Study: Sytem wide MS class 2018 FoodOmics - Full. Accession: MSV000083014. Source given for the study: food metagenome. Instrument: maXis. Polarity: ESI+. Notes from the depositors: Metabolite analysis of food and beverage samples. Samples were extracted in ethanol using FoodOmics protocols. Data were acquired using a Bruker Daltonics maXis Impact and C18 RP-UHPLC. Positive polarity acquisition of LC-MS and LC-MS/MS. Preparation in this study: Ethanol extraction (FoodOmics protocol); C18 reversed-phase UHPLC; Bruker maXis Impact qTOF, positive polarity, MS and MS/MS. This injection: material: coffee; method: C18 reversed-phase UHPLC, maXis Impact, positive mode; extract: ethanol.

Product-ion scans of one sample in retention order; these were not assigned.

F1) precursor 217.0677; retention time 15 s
110.0596 100
148.0614 6
160.0621 18
202.1108 5

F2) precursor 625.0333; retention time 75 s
540.0061 11
558.0162 4
622.0286 100
623.0317 18

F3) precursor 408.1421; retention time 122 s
144.0361 9
153.0414 8
166.0440 21
175.0499 12
194.0795 15
195.0862 17
201.0704 7
204.0626 18
210.0764 12
217.0690 40
223.0669 15
232.0711 81
235.0800 13
241.0762 100
269.0536 9
273.0507 12
287.0643 12
320.1071 25

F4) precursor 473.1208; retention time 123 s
84.9597 50
102.9699 11
163.0383 15
195.0869 17
241.0757 6
279.0431 19
280.0389 4
287.0654 7
297.0504 60
298.0512 9
315.0623 100
316.0632 11

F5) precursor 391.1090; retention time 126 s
138.0659 14
163.0379 6
195.0867 100
196.0915 10

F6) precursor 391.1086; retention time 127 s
138.0647 25
163.0386 9
195.0874 100
196.0889 12

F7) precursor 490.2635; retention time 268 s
147.0436 5
194.0876 6
195.0899 3
307.1704 14
308.1809 5
311.1618 5
329.1772 4
490.2636 100

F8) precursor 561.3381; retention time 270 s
155.1157 4
559.2263 4
561.3365 100

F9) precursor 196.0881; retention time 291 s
83.0593 6
107.0474 8
110.0456 5
110.0712 20
111.0538 5
123.0413 11
125.0693 31
135.0425 9
138.0659 100
139.0706 6

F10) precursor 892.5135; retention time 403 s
348.2207 4
461.3160 4
745.4449 11
892.5153 100

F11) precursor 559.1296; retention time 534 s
559.1289 100
559.4163 12
559.5204 5

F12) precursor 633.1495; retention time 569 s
633.1515 100
633.4233 2

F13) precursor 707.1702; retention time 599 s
184.8874 4
707.1683 100

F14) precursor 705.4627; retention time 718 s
226.9502 13
295.9005 10
317.8805 11
325.9448 8
385.8600 8
559.5156 12
690.4572 8
705.4655 100

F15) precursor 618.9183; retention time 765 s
331.9472 25
368.9499 35
475.9930 30
477.9864 29
540.0089 100
558.0143 29
615.5780 52
616.5789 22

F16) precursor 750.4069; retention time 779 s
317.8764 15
368.9529 6
436.9394 6
544.9168 7
709.3789 100
710.3839 49
711.3823 52
712.3796 28

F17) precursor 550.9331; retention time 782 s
158.9633 100
173.9877 75

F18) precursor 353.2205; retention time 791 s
124.0848 18
148.0844 39
230.1392 100
231.1438 11
254.1381 5

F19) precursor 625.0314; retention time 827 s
540.0054 11
558.0162 4
622.0286 100
623.0317 17

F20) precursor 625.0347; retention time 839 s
477.9882 4
540.0065 11
622.0287 100
623.0316 18

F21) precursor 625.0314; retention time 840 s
477.9892 5
540.0060 12
622.0289 100
623.0318 17
